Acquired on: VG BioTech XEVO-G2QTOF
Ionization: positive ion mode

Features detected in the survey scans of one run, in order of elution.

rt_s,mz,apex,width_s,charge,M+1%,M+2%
839,186.980,1.6e2,8,-,-,-
840,161.971,2.1e2,4,-,-,-
841,97.965,2.7e2,2,-,-,-
841,117.935,2.7e2,2,-,-,-
841,156.970,1.3e2,5,-,-,-
842,130.009,1.6e2,2,-,-,-
842,287.888,1.3e2,3,1,25,-
842,161.973,2.2e2,8,-,-,-
842,156.966,2.0e2,8,-,-,-
842,235.872,1.7e2,3,-,-,-
843,106.988,1.3e2,3,-,-,-
843,263.867,1.7e2,3,-,-,-
844,193.928,1.2e2,3,-,-,-
845,96.961,3.0e2,3,-,-,-
845,161.967,1.4e2,8,-,-,-
846,139.967,1.8e2,4,-,-,-
846,116.947,1.7e2,4,-,-,-
847,164.946,2.8e2,6,-,-,-
847,161.944,1.4e2,3,-,-,-
849,258.888,2.0e2,4,-,-,-
849,184.960,1.4e2,3,-,-,-
849,187.970,1.3e2,3,-,-,-
850,89.939,2.0e2,1,-,-,-
850,263.861,1.3e2,3,-,-,-
850,131.929,1.3e2,3,-,-,-
851,136.949,2.6e2,3,-,-,-
851,145.955,1.6e2,2,-,-,-
851,130.005,1.3e2,3,-,-,-
851,303.888,1.5e2,2,-,-,-
851,156.960,1.4e2,3,-,-,-
852,186.982,1.6e2,7,-,-,-
852,187.963,2.3e2,2,-,-,-
852,171.995,1.8e2,2,-,-,-
853,139.962,3.5e2,2,-,-,-
853,131.972,1.3e2,5,-,-,-
853,156.966,2.1e2,7,-,-,-
854,140.997,1.6e2,2,-,-,-
854,154.990,1.3e2,5,-,-,-
855,89.938,1.6e2,4,-,-,-
857,169.977,1.3e2,5,-,-,-
857,145.951,2.2e2,4,-,-,-
857,96.963,2.1e2,7,-,-,-
858,130.006,2.8e2,4,-,-,-
858,164.946,2.3e2,5,-,-,-
858,128.970,1.3e2,2,-,-,-
858,106.991,1.5e2,6,-,-,-
858,133.950,1.2e2,8,-,-,-
859,142.960,3.3e2,5,-,-,-
859,182.963,2.8e2,7,-,-,-
859,158.006,1.3e2,3,-,-,-
861,148.976,1.3e2,2,-,-,-
861,130.008,2.1e2,5,-,-,-
863,187.964,2.0e2,2,-,-,-
863,112.954,1.5e2,1,-,-,-
863,145.952,1.5e2,5,-,-,-
863,262.853,1.2e2,1,-,-,-
863,159.971,3.5e2,5,-,-,-
863,184.983,2.5e2,7,-,-,-
863,102.012,1.4e2,2,-,-,-
864,136.952,2.4e2,9,-,-,-
864,184.988,1.8e2,3,-,-,-
864,187.961,1.6e2,2,-,-,-
864,116.949,1.3e2,5,-,-,-
864,145.957,1.2e2,6,-,-,-
864,156.966,2.7e2,11,-,-,-
866,159.962,2.8e2,5,-,-,-
866,148.978,1.5e2,4,-,-,-
866,223.061,1.3e2,5,-,-,-
866,89.941,1.3e2,5,-,-,-
867,142.956,2.5e2,4,-,-,-
867,107.953,3.2e2,4,-,-,-
867,154.968,1.7e2,6,-,-,-
867,171.149,1.3e2,5,-,-,-
868,136.955,1.9e2,2,-,-,-
869,139.967,2.5e2,1,-,-,-
869,171.996,1.2e2,3,-,-,-
870,114.972,1.3e2,3,-,-,-
870,182.961,2.3e2,8,-,-,-
870,106.992,1.2e2,2,-,-,-
871,142.964,1.8e2,8,-,-,-
871,184.984,2.4e2,5,-,-,-
871,186.980,1.7e2,1,-,-,-
872,145.954,2.0e2,6,-,-,-
872,172.980,1.4e2,2,-,-,-
872,139.961,2.5e2,5,-,-,-
872,136.954,1.7e2,2,-,-,-
873,156.966,1.6e2,6,-,-,-
873,146.936,2.6e2,6,-,-,-
873,140.994,1.5e2,3,-,-,-
875,89.943,1.4e2,3,-,-,-
875,186.982,1.4e2,4,-,-,-
875,169.981,1.2e2,4,-,-,-
875,136.951,2.2e2,3,-,-,-
875,258.885,1.5e2,8,-,-,-
875,158.010,1.4e2,4,-,-,-
875,241.885,1.4e2,8,-,-,-
875,139.963,3.0e2,6,-,-,-
876,161.969,2.4e2,6,-,-,-
876,154.967,2.0e2,5,-,-,-
876,149.929,1.4e2,5,-,-,-
877,97.969,3.5e2,8,-,-,-
877,89.939,1.8e2,7,-,-,-
877,169.976,1.2e2,3,-,-,-
878,96.960,2.9e2,11,-,-,-
878,187.963,1.2e2,2,-,-,-
878,156.964,2.7e2,9,-,-,-
879,106.991,1.3e2,2,-,-,-
879,145.957,1.9e2,3,-,-,-
879,131.966,1.6e2,2,-,-,-
879,202.951,1.4e2,10,-,-,-
879,184.987,3.0e2,6,-,-,-
880,171.990,1.5e2,1,-,-,-
880,136.954,2.0e2,3,-,-,-
881,158.003,2.8e2,13,-,-,-
881,154.968,1.4e2,4,-,-,-
881,99.969,1.4e2,5,-,-,-
881,145.927,2.7e2,2,-,-,-
881,241.883,1.7e2,4,-,-,-
882,146.937,2.3e2,4,-,-,-
882,159.971,3.4e2,3,-,-,-
882,159.961,2.3e2,3,-,-,-
882,153.129,1.4e2,6,-,-,-
884,89.942,1.4e2,6,-,-,-
884,171.988,1.3e2,3,-,-,-
885,164.947,1.9e2,5,-,-,-
885,130.007,1.6e2,2,-,-,-
885,143.955,3.1e2,3,-,-,-
885,136.949,2.0e2,4,-,-,-
885,193.930,1.4e2,5,-,-,-
886,136.953,2.2e2,3,-,-,-
886,146.939,2.0e2,3,-,-,-
886,161.969,2.2e2,2,-,-,-
886,142.961,3.5e2,8,-,-,-
886,184.985,2.5e2,9,-,-,-
886,146.935,1.8e2,9,-,-,-
887,139.963,3.2e2,7,-,-,-
887,186.980,1.9e2,2,-,-,-
887,130.006,1.5e2,2,-,-,-
887,159.948,1.4e2,1,-,-,-
888,96.959,1.8e2,2,-,-,-
888,97.972,1.3e2,2,-,-,-
888,140.994,1.2e2,2,-,-,-
889,96.962,3.8e2,2,-,-,-
889,182.961,2.1e2,9,-,-,-
889,171.995,1.2e2,2,-,-,-
889,202.949,1.5e2,2,-,-,-
889,114.970,1.4e2,2,-,-,-
890,139.965,3.5e2,8,-,-,-
890,136.952,1.9e2,3,-,-,-
890,164.949,1.9e2,3,-,-,-
890,154.970,1.2e2,7,-,-,-
893,107.953,1.9e2,4,-,-,-
893,112.955,1.6e2,3,-,-,-
893,146.938,2.4e2,6,-,-,-
893,158.005,1.8e2,6,-,-,-
893,202.950,1.3e2,4,-,-,-
893,171.995,1.2e2,9,-,-,-
894,154.962,1.5e2,1,-,-,-
894,184.988,3.3e2,2,-,-,-
894,156.966,2.2e2,2,-,-,-
894,258.894,1.6e2,4,-,-,-
895,213.918,1.2e2,2,-,-,-
895,139.962,3.6e2,3,-,-,-
895,186.981,1.9e2,2,-,-,-
896,147.933,1.5e2,12,-,-,-
896,241.882,2.5e2,1,-,-,-
896,96.959,2.9e2,2,-,-,-
896,145.932,2.2e2,3,-,-,-
897,136.946,1.2e2,4,-,-,-
898,236.940,1.4e2,4,-,-,-
898,153.126,1.3e2,3,-,-,-
